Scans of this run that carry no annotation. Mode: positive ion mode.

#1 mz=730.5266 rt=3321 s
mzs = [95.0846, 97.1002, 109.1000, 121.0998, 124.9985, 135.1152, 184.0711, 251.2339, 265.2492, 266.2810, 589.5114];
intensities = [45, 21, 30, 35, 25, 34, 999, 31, 37, 286, 326];

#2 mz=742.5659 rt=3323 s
mzs = [183.9834, 480.2949, 502.3256, 601.5676, 682.5382, 683.5469];
intensities = [999, 21, 117, 86, 184, 34];

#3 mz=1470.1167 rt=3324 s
mzs = [734.6202, 735.6193, 736.6310, 748.6135, 749.6310, 750.6711, 917.6469, 918.6807, 1410.1382, 1411.1443];
intensities = [886, 999, 261, 119, 185, 42, 45, 65, 45, 30];

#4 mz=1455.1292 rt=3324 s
mzs = [718.6558, 719.6523, 720.7197, 721.6702, 732.7913, 733.7511, 734.6567, 735.6525, 736.6559, 737.6396, 748.5811, 749.6460, 750.7429, 751.6595, 902.6282, 903.8040, 917.7117, 918.7833, 919.7859, 920.7637, 1395.1544, 1396.2629];
intensities = [449, 999, 947, 298, 43, 133, 378, 670, 661, 206, 50, 123, 124, 43, 31, 43, 32, 58, 112, 40, 55, 92];

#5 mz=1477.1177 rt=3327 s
mzs = [718.6210, 719.6054, 732.5991, 734.6096, 735.6141, 736.6409, 742.6360, 743.6320, 744.6168, 748.5903, 749.6972, 756.5823, 757.6085, 758.6292, 759.7002, 760.6222, 774.6130, 917.7618, 918.7264, 926.6951, 943.7850, 1419.1860];
intensities = [696, 76, 72, 892, 457, 102, 443, 515, 999, 157, 67, 54, 56, 122, 44, 473, 99, 81, 38, 38, 52, 101];

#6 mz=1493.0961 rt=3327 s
mzs = [733.6393, 734.5760, 735.5397, 748.6171, 749.6453, 758.7345, 759.6075, 760.6198, 761.6367, 772.6628, 773.6133, 774.6899, 917.6311, 943.6323, 1435.2084];
intensities = [20, 964, 142, 150, 30, 109, 131, 999, 34, 21, 29, 136, 60, 49, 76];

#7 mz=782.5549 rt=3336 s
mzs = [95.8833, 109.9357, 143.0898, 146.9798, 155.1096, 184.0707, 187.9217, 241.8129, 261.7673, 332.7812, 418.3444, 420.9765, 441.2345, 467.2484, 469.3062, 491.9819, 577.5120, 599.4918, 723.4825, 755.1152];
intensities = [28, 34, 23, 999, 29, 166, 25, 25, 28, 31, 25, 25, 28, 42, 26, 23, 317, 476, 98, 28];

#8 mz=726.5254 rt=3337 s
mzs = [91.0531, 93.0686, 95.0843, 105.0685, 107.0842, 119.0841, 120.0875, 121.0999, 129.0529, 131.0839, 133.0994, 203.1765, 204.1797, 266.2809, 267.2837, 270.2264, 361.2686, 362.2722, 363.2751, 364.2562, 365.2596, 366.2627];
intensities = [189, 160, 154, 149, 112, 226, 144, 146, 206, 139, 166, 226, 185, 206, 236, 103, 448, 999, 632, 279, 365, 192];

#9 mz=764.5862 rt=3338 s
mzs = [124.9982, 146.9799, 184.0710, 185.0745, 186.0752, 187.0789];
intensities = [29, 22, 999, 420, 422, 95];

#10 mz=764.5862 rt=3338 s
mzs = [166.8810, 184.0583, 184.9871, 186.0032, 187.1361, 199.1214, 227.0868, 279.1808, 304.0900, 377.8107, 429.6979, 490.2207, 526.5072, 541.1722, 543.1042, 581.3501, 615.0891, 623.7051, 662.4060, 666.6017, 667.6954, 705.5537];
intensities = [23, 999, 645, 592, 87, 29, 23, 23, 39, 23, 34, 29, 22, 43, 37, 51, 23, 114, 45, 74, 52, 689];

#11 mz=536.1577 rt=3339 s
mzs = [147.0639, 149.0431, 167.0534, 221.0815, 223.0609, 225.0400, 239.0919, 281.0478, 299.0581, 326.9619, 341.0139, 344.9724, 355.0655, 359.0240, 415.0320];
intensities = [76, 701, 125, 152, 114, 70, 60, 912, 999, 120, 126, 330, 34, 146, 315];

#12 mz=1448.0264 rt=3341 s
mzs = [513.2686, 566.8024, 740.5303, 824.4617, 885.8208, 887.6793, 912.8790, 913.7656, 957.4901, 1070.1368, 1095.4742, 1290.7437, 1317.4410, 1319.9509, 1333.0636, 1337.1700, 1374.6630, 1385.9015, 1386.9095, 1409.0129, 1419.3513, 1440.8494];
intensities = [191, 201, 272, 267, 291, 590, 201, 407, 203, 180, 423, 350, 189, 263, 912, 182, 204, 586, 999, 179, 548, 232];

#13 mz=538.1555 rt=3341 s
mzs = [147.0637, 149.0430, 150.0420, 151.0397, 167.0534, 221.0815, 223.0647, 225.0411, 281.0478, 282.0481, 283.0449, 299.0580, 300.0583, 301.0554, 326.9586, 328.9593, 343.0114, 344.9717, 345.9723, 346.9697, 361.0219, 417.0293];
intensities = [94, 999, 119, 261, 171, 143, 82, 94, 592, 297, 701, 604, 293, 724, 57, 125, 93, 171, 111, 401, 114, 159];

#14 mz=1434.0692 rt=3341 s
mzs = [678.8863, 679.6643, 859.5923, 866.0720, 890.2799, 944.2039, 970.1676, 1057.3840, 1113.7240, 1179.6855, 1181.9419, 1213.3295, 1218.4855, 1229.8368, 1232.0079, 1316.6520, 1379.0773, 1389.4382, 1394.1714, 1406.1710, 1415.5011, 1426.8370];
intensities = [58, 58, 60, 69, 58, 113, 70, 55, 133, 91, 86, 79, 57, 82, 97, 103, 68, 114, 55, 55, 76, 999];

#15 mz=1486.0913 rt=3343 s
mzs = [718.6273, 719.7725, 742.7405, 743.7044, 744.6466, 756.5501, 758.7319, 760.7024, 761.7819, 762.6865, 768.5223, 782.4449, 794.7662, 853.7537, 868.6528, 951.8759, 1284.8363, 1293.9296, 1427.1987, 1440.0986, 1458.2559, 1468.6028];
intensities = [637, 81, 272, 117, 999, 98, 94, 306, 892, 271, 685, 136, 112, 76, 64, 79, 78, 100, 134, 141, 86, 100];

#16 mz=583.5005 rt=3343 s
mzs = [91.0532, 93.0687, 95.0844, 97.0637, 97.0999, 105.0687, 107.0842, 109.1000, 117.0686, 119.0842, 121.0996, 123.1149, 131.0834, 133.0994, 135.1148, 143.0841, 145.0972, 147.1157, 149.1301, 203.1758, 279.2646, 583.5040];
intensities = [157, 326, 469, 256, 164, 135, 209, 234, 79, 189, 311, 103, 105, 160, 201, 54, 53, 56, 95, 93, 999, 197];

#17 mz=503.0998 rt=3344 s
mzs = [147.0638, 149.0431, 167.0534, 221.0816, 239.0918, 281.0477, 299.0581, 324.9794, 326.9619, 341.0143, 344.9724, 359.0239, 415.0320];
intensities = [115, 999, 185, 193, 70, 569, 561, 26, 155, 94, 419, 126, 114];

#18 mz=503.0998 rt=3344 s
mzs = [106.0227, 125.1074, 132.9061, 184.8143, 221.1466, 253.0551, 274.1513, 281.1352, 312.2364, 323.0770, 343.8006, 349.0162, 350.2608, 359.2353, 376.7773, 377.9996, 400.0377, 411.9040, 415.0746, 420.1069, 443.3307, 450.2784];
intensities = [153, 92, 42, 60, 233, 39, 70, 999, 61, 51, 67, 122, 31, 139, 48, 82, 48, 71, 294, 43, 271, 69];

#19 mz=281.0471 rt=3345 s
mzs = [265.0165, 266.0138, 266.9956, 281.0476];
intensities = [143, 6, 27, 999];

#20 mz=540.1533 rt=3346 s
mzs = [149.0428, 150.0414, 151.0394, 223.0772, 281.0474, 282.0480, 283.0444, 284.0447, 285.0418, 299.0566, 300.0580, 301.0549, 302.0557, 303.0526, 343.0103, 346.9688, 348.9660, 361.0210, 363.0184, 417.0294, 418.0290, 419.0267];
intensities = [741, 145, 549, 142, 240, 269, 870, 318, 388, 284, 289, 999, 373, 400, 129, 207, 223, 166, 140, 294, 197, 756];

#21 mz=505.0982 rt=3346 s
mzs = [147.0629, 149.0429, 151.0393, 163.0138, 167.0526, 221.0807, 223.0780, 281.0476, 282.0490, 283.0439, 299.0581, 300.0572, 301.0551, 328.9598, 343.0113, 344.9726, 345.9704, 346.9699, 361.0232, 417.0293, 445.2635, 446.2700];
intensities = [101, 999, 220, 82, 117, 121, 89, 389, 126, 447, 413, 142, 403, 169, 85, 96, 90, 325, 164, 361, 103, 102];

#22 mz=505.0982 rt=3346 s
mzs = [211.1783, 214.0382, 221.0823, 222.1749, 223.1959, 281.0536, 282.1118, 283.1580, 300.7914, 305.7242, 314.8571, 328.8961, 341.0746, 343.1358, 362.2047, 369.7102, 387.1873, 415.0735, 416.1183, 417.0644, 445.3345, 446.2377];
intensities = [56, 30, 33, 125, 59, 944, 290, 999, 82, 101, 24, 80, 32, 502, 21, 54, 25, 65, 157, 606, 98, 80];

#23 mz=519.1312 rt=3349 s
mzs = [90.9165, 95.0823, 147.0626, 149.0428, 167.0538, 209.0399, 221.0811, 225.0408, 252.7176, 281.0475, 299.0580, 324.7032, 326.9653, 337.1485, 340.1087, 341.0156, 344.9717, 351.7031, 359.0237, 364.7088, 448.9248, 493.4979];
intensities = [54, 54, 86, 858, 116, 54, 175, 89, 66, 951, 999, 51, 96, 57, 65, 133, 374, 67, 138, 59, 59, 73];

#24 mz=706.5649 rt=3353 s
mzs = [184.0399, 266.2679];
intensities = [999, 196];

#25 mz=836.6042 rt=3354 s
mzs = [183.9634, 232.2065, 312.2723, 338.3671, 439.4666, 494.8659, 529.7724, 532.9152, 535.6193, 588.1099, 633.8384, 642.5656, 645.2069, 651.7800, 672.4093, 701.6820, 705.3860, 711.5883, 738.4880, 792.2236, 796.5028, 804.7679];
intensities = [999, 181, 101, 85, 198, 202, 83, 88, 184, 92, 348, 84, 127, 148, 113, 172, 88, 217, 87, 129, 110, 113];

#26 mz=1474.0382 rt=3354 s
mzs = [366.0468, 553.5306, 599.3422, 650.6536, 744.7180, 769.0592, 894.6250, 903.6034, 1099.2480, 1156.6224, 1211.1018, 1248.2239, 1273.6337, 1312.1534, 1324.1425, 1378.8605, 1388.4537, 1397.0652, 1401.1582, 1404.1343, 1433.7394, 1470.2212];
intensities = [378, 368, 420, 337, 462, 493, 999, 514, 340, 540, 423, 400, 411, 346, 531, 489, 341, 336, 805, 478, 659, 450];

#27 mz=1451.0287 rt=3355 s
mzs = [690.6997, 691.7115, 704.6648, 706.6960, 707.7100, 719.8943, 720.7238, 732.5972, 734.6437, 744.5890, 745.6165, 746.8543, 758.6913, 759.8018, 760.6440, 761.5460, 774.7206, 889.7416, 927.8505, 944.9741, 1131.4832, 1330.3350];
intensities = [381, 183, 129, 743, 309, 89, 200, 133, 80, 999, 544, 97, 274, 116, 409, 153, 172, 81, 90, 87, 78, 94];

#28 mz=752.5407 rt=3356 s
mzs = [91.0532, 93.0688, 95.0845, 105.0688, 107.0843, 119.0840, 121.0996, 133.0995, 266.2805, 267.2845, 292.2960, 293.2987, 361.2693, 362.2728, 363.2758, 364.2572, 365.2592, 387.2845, 388.2883, 389.2905, 390.2725, 391.2760];
intensities = [301, 255, 292, 231, 227, 291, 217, 251, 176, 212, 157, 175, 263, 436, 283, 204, 236, 515, 999, 792, 192, 214];

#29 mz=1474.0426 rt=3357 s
mzs = [706.7668, 708.7488, 716.5375, 724.6553, 725.7222, 730.6643, 732.7953, 734.7120, 742.6174, 744.7659, 745.6703, 746.7546, 750.6283, 751.6405, 752.7358, 760.5282, 770.6752, 774.6902, 784.8616, 899.6415, 974.8757, 1417.3431];
intensities = [219, 90, 706, 173, 177, 131, 58, 112, 110, 127, 156, 75, 59, 219, 78, 999, 238, 172, 134, 75, 115, 126];

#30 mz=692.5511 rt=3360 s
mzs = [179.9335, 184.0974, 215.9723, 301.0750, 315.2203, 350.3922, 447.9609, 461.4641, 468.3073, 472.9463, 488.8355, 531.6418, 552.6345, 561.9894, 563.7383, 575.8842, 578.7491, 594.1869, 645.0394, 649.5637, 664.0452, 677.9099];
intensities = [141, 999, 105, 259, 202, 92, 289, 82, 123, 98, 84, 112, 205, 93, 64, 74, 143, 88, 167, 263, 189, 83];

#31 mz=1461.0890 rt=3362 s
mzs = [522.2739, 692.6626, 718.6725, 719.7307, 732.7884, 743.5132, 744.8565, 758.8060, 760.7878, 761.6960, 768.6884, 770.6975, 955.0813, 1185.9648, 1207.7122, 1295.0623, 1333.7341, 1377.9816, 1402.1489, 1407.1388, 1447.1252, 1449.6591];
intensities = [182, 261, 999, 503, 241, 293, 219, 235, 538, 990, 270, 514, 401, 208, 196, 232, 360, 303, 257, 239, 284, 636];

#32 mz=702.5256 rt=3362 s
mzs = [121.1007, 184.0702, 248.9391, 267.2811, 312.2589, 337.2694, 338.2728, 339.2755, 364.2577, 365.2605, 366.2623, 465.2554, 684.5103];
intensities = [21, 47, 22, 38, 36, 545, 999, 562, 96, 100, 95, 21, 24];

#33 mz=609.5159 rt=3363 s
mzs = [91.0531, 93.0687, 95.0844, 97.0636, 97.1001, 105.0684, 107.0842, 109.0999, 117.0682, 119.0843, 121.0997, 123.1155, 131.0835, 133.0994, 135.1152, 145.0991, 147.1145, 149.1303, 157.0987, 173.1293, 279.2649, 609.5148];
intensities = [395, 528, 781, 326, 278, 292, 362, 525, 185, 333, 492, 207, 149, 300, 387, 139, 159, 130, 84, 91, 999, 866];

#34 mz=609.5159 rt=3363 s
mzs = [171.1387, 175.1974, 183.0945, 203.1153, 205.1730, 261.1455, 267.2195, 269.1525, 277.2529, 279.1946, 285.2242, 287.2800, 305.2602, 311.2486, 313.2789, 333.3438, 381.4348, 453.4693, 517.5559, 535.5051, 573.5079, 591.5591];
intensities = [47, 75, 46, 74, 50, 61, 70, 128, 58, 999, 110, 65, 423, 77, 68, 54, 55, 49, 126, 146, 59, 388];

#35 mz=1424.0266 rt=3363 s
mzs = [282.8270, 352.3963, 422.8970, 453.7672, 560.0521, 628.4884, 664.7795, 718.7654, 728.0259, 774.5626, 906.9764, 933.1125, 968.2811, 1007.3601, 1025.0797, 1063.9448, 1300.6041, 1303.5386, 1316.2974, 1370.3417, 1384.6688, 1417.9950];
intensities = [908, 438, 622, 601, 666, 711, 496, 859, 443, 585, 999, 653, 516, 604, 607, 753, 725, 585, 437, 543, 743, 673];

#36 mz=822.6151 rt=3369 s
mzs = [184.0905, 185.0132, 194.1965, 254.9307, 356.8778, 484.2695, 502.5448, 540.4744, 547.4047, 557.5343, 565.9159, 601.5139, 639.5480, 643.2607, 667.8970, 674.2583, 762.8276, 763.6788, 768.6886, 790.0208, 809.6949, 822.6038];
intensities = [835, 182, 95, 302, 81, 80, 146, 215, 80, 193, 185, 238, 999, 140, 198, 106, 226, 206, 94, 77, 84, 214];

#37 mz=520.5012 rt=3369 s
mzs = [95.0844, 121.0997, 252.2653, 253.2686, 256.2602, 257.2635, 264.2651, 265.2686, 282.2753, 283.2787];
intensities = [37, 22, 130, 124, 21, 21, 883, 999, 168, 175];

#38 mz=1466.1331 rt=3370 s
mzs = [411.1890, 412.1075, 695.8850, 705.8561, 706.6768, 734.4846, 759.4972, 760.6272, 761.7135, 849.5380, 930.6819, 943.6494, 1076.0640, 1223.0552, 1297.8785, 1319.8145, 1329.0602, 1361.6034, 1373.7242, 1388.4197, 1393.8306, 1394.9681];
intensities = [292, 127, 148, 113, 786, 141, 141, 563, 145, 235, 133, 112, 307, 120, 190, 269, 999, 169, 145, 311, 140, 133];

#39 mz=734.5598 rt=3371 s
mzs = [158.9809, 184.0086, 185.0495, 186.0709, 266.2453, 267.2052, 293.3137, 294.2521, 299.2271, 386.9703, 396.7501, 465.4654, 472.1168, 485.0310, 496.3468, 586.8937, 588.5118, 612.8889, 643.5490, 694.8463];
intensities = [20, 999, 94, 53, 62, 27, 62, 44, 26, 39, 21, 43, 23, 20, 30, 35, 58, 21, 24, 26];

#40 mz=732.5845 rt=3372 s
mzs = [184.0837, 310.7817, 348.3976, 441.8899, 497.0199, 508.5086, 514.5878, 568.6538, 585.5762, 587.6726, 588.3816, 607.6975, 608.7585, 609.6691, 618.2095, 656.4178, 707.0450, 713.8497];
intensities = [328, 31, 24, 34, 58, 32, 39, 73, 89, 548, 85, 419, 243, 999, 47, 53, 136, 112];

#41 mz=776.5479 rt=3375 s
mzs = [184.0616, 281.1059, 283.2465, 349.0901, 356.4171, 387.3417, 390.2965, 391.3354, 635.5544, 678.6277, 758.5905, 759.8011];
intensities = [34, 22, 20, 26, 22, 628, 999, 24, 42, 63, 176, 64];

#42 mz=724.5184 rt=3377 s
mzs = [91.0533, 93.0689, 95.0845, 97.0638, 105.0688, 107.0844, 109.1000, 117.0685, 119.0842, 121.0998, 129.0531, 131.0840, 133.0997, 135.1152, 147.1151, 157.0994, 171.1146, 203.1768, 266.2809, 269.2231, 361.2697, 364.2570];
intensities = [181, 159, 184, 68, 154, 136, 87, 96, 252, 143, 188, 120, 185, 75, 96, 92, 70, 250, 331, 97, 999, 456];

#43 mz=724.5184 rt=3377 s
mzs = [269.2700, 284.1075, 312.2361, 330.0890, 361.4081, 364.2453, 364.9054, 377.3464, 387.3242, 407.6536, 410.2989, 508.4557, 544.7456, 553.8401, 600.6602, 602.8237, 611.6392, 638.4574, 680.5658, 681.7279, 706.7156];
intensities = [33, 59, 33, 23, 539, 999, 38, 22, 29, 39, 33, 24, 73, 21, 628, 23, 37, 28, 52, 77, 28];

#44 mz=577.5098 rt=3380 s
mzs = [93.0688, 95.0845, 97.1001, 107.0844, 109.0999, 111.1156, 121.0997, 123.1154, 125.1310, 135.1152, 137.1307, 149.1305, 151.1461, 153.1253, 163.1461, 165.1616, 177.1618, 221.2233, 239.2339, 247.2386, 265.2492, 577.5113];
intensities = [132, 999, 441, 114, 751, 195, 387, 349, 52, 375, 145, 176, 99, 45, 79, 73, 31, 40, 177, 137, 299, 970];

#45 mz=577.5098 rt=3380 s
mzs = [121.0338, 123.0561, 126.1615, 133.0226, 136.0347, 149.1395, 165.1603, 237.2640, 239.2744, 265.2479, 266.2150, 313.1957, 316.8445, 321.2695, 322.3036, 374.1798, 403.9100, 413.3576, 504.8028, 529.5515, 554.1170, 559.4806];
intensities = [60, 114, 76, 147, 97, 88, 111, 302, 311, 999, 89, 55, 60, 270, 147, 67, 58, 59, 78, 107, 41, 213];

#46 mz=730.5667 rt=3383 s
mzs = [183.9612, 252.7659, 266.3332, 339.1553, 354.6798, 444.3303, 476.3922, 480.3313, 490.4502, 585.7234, 589.6856, 598.3447, 606.6899, 610.6096, 611.4655, 632.6847];
intensities = [999, 21, 63, 46, 58, 24, 52, 53, 54, 21, 93, 22, 24, 43, 24, 122];

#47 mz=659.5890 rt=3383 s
mzs = [93.0688, 95.0844, 97.1001, 107.0843, 109.0999, 111.1155, 121.0997, 123.1154, 125.0945, 133.0996, 135.1151, 137.1308, 147.1149, 149.1305, 151.1464, 161.1303, 175.1459, 189.1610, 205.1926, 267.2651, 301.2859, 659.5883];
intensities = [117, 826, 283, 121, 575, 147, 258, 284, 74, 53, 192, 121, 76, 76, 47, 50, 77, 51, 55, 65, 62, 999];

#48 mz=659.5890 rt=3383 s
mzs = [145.1158, 149.1081, 167.1052, 179.1873, 209.0865, 227.1953, 267.1871, 275.2653, 293.3625, 301.3181, 303.3292, 319.3667, 339.2834, 341.3916, 357.1834, 375.4233, 376.2532, 461.3955, 499.6835, 533.0986, 585.6799, 630.6088];
intensities = [116, 118, 186, 139, 193, 148, 268, 140, 176, 719, 481, 394, 360, 999, 264, 294, 205, 418, 121, 124, 381, 200];

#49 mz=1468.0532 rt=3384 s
mzs = [706.4598, 707.6858, 719.6349, 721.7017, 722.7499, 734.8684, 735.6141, 748.5229, 750.5249, 760.8572, 761.7711, 763.0218, 919.2959, 944.8882, 969.9733, 1037.5792, 1116.4937, 1202.9698, 1247.4075, 1278.5378, 1447.9231, 1464.6786];
intensities = [209, 789, 214, 172, 171, 999, 235, 308, 469, 288, 335, 185, 224, 151, 127, 152, 195, 421, 425, 136, 163, 221];

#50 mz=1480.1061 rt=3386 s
mzs = [692.5931, 693.5511, 706.6877, 718.5900, 719.6060, 720.6476, 732.7302, 733.6796, 734.6799, 744.7022, 745.6832, 760.6189, 761.6509, 762.6133, 774.6657, 775.6223, 786.6382, 787.7229, 788.7350, 943.8555, 944.7169, 1420.1975];
intensities = [391, 375, 77, 707, 999, 316, 137, 123, 133, 127, 167, 687, 614, 154, 185, 105, 272, 300, 106, 97, 90, 157];

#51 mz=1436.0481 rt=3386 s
mzs = [119.1138, 120.0423, 184.0707, 239.2321, 250.2927, 408.3816, 461.7791, 477.1439, 577.5101, 639.3308, 642.8092, 648.2655, 763.1480, 897.5784, 921.6695, 949.5045, 1011.1344, 1185.4276, 1269.1327, 1297.8123, 1312.8983, 1433.9120];
intensities = [45, 43, 898, 50, 44, 45, 41, 47, 999, 44, 45, 39, 45, 45, 47, 44, 43, 65, 78, 174, 42, 43];

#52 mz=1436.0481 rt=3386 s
mzs = [413.0582, 524.0018, 577.6232, 579.1270, 632.5548, 672.4015, 689.4503, 716.6002, 718.5433, 779.9032, 813.6744, 833.1906, 951.3954, 1003.5259, 1036.9454, 1077.1538, 1112.6643, 1151.6282, 1187.9551, 1322.7084, 1334.7325, 1374.7147];
intensities = [108, 60, 999, 241, 77, 78, 65, 107, 571, 71, 283, 70, 69, 89, 60, 236, 87, 84, 133, 65, 171, 120];

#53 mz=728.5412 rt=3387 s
mzs = [98.0560, 118.9182, 128.9251, 146.9800, 184.0706, 292.2958, 293.2955, 337.2694, 338.2728, 339.2752, 340.2852, 390.2712, 391.2757, 392.2767, 523.5018, 545.4939, 587.5284, 610.8438, 653.2814, 669.4753, 681.6384];
intensities = [24, 24, 22, 52, 150, 35, 42, 539, 999, 609, 23, 99, 173, 68, 72, 31, 41, 23, 22, 202, 26];

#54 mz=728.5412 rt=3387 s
mzs = [235.7307, 309.9759, 367.7898, 413.3569, 445.2776, 453.0174, 458.9762, 503.3514, 518.0944, 591.2051, 592.4851, 628.6987, 684.5516, 696.4680, 710.6783, 713.9530, 723.1533];
intensities = [157, 64, 148, 175, 145, 206, 194, 213, 271, 171, 171, 201, 371, 711, 999, 154, 100];

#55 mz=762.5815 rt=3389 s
mzs = [184.0114, 185.0069, 185.9992, 378.2364];
intensities = [999, 262, 102, 51];

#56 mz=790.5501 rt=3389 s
mzs = [184.0707, 185.0743, 186.0750, 187.0786, 731.4847];
intensities = [999, 431, 394, 96, 24];

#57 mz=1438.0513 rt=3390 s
mzs = [116.0373, 154.1597, 167.1535, 171.8237, 184.0707, 233.0653, 472.2545, 477.4224, 578.5151, 795.0798, 1016.4456, 1022.0135, 1185.1229, 1194.2268, 1197.3322, 1256.2307, 1298.2708, 1431.2815];
intensities = [40, 45, 45, 45, 999, 50, 46, 52, 151, 56, 50, 52, 80, 52, 49, 50, 283, 54];

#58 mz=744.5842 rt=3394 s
mzs = [184.0753, 280.3290, 419.8052, 452.7318, 603.5918, 620.9671, 647.7762, 701.6364];
intensities = [999, 62, 21, 73, 143, 48, 32, 91];

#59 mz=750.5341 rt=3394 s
mzs = [91.0532, 93.0688, 95.0845, 105.0687, 107.0843, 109.0999, 117.0685, 119.0842, 121.0997, 129.0530, 131.0840, 133.0995, 147.1150, 184.0709, 185.0744, 203.1766, 269.2229, 292.2960, 361.2695, 364.2568, 387.2849, 390.2721];
intensities = [125, 133, 142, 112, 111, 71, 72, 182, 128, 117, 98, 131, 80, 999, 166, 179, 76, 163, 840, 142, 705, 346];

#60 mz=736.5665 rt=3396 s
mzs = [124.9985, 184.0710, 185.0747, 186.0753];
intensities = [33, 999, 234, 103];

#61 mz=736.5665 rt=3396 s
mzs = [184.0526, 186.0928, 188.8810, 202.9714, 305.9231, 370.1764, 388.8316, 396.3586, 412.4230, 441.3000, 458.9163, 470.4709, 515.3557, 530.6871, 590.5615, 612.4554, 709.4503, 713.1859, 728.3342];
intensities = [999, 121, 99, 61, 37, 420, 92, 158, 57, 89, 102, 201, 59, 297, 226, 577, 53, 425, 88];

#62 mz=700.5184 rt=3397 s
mzs = [337.2604, 364.2960, 390.2940, 682.5682];
intensities = [341, 999, 64, 179];

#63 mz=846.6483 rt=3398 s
mzs = [183.9502, 211.1222, 243.8955, 280.2219, 282.2950, 311.3523, 511.6147, 520.4531, 536.6689, 562.1096, 564.2532, 578.8061, 580.1987, 618.5885, 633.3051, 661.9105, 663.8765, 684.7965, 688.6447, 760.2865, 775.7583, 787.5833];
intensities = [999, 126, 245, 88, 291, 105, 221, 105, 591, 389, 888, 314, 105, 241, 175, 240, 102, 324, 128, 346, 132, 544];

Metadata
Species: Homo sapiens
MS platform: LTQ Orbitrap Velos
Treatment: mock infection
Method: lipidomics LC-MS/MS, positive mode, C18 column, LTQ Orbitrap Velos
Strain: Calu-3
Time: 24 h
Extract: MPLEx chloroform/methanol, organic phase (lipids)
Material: cultured lung cells, lipid extract
Title: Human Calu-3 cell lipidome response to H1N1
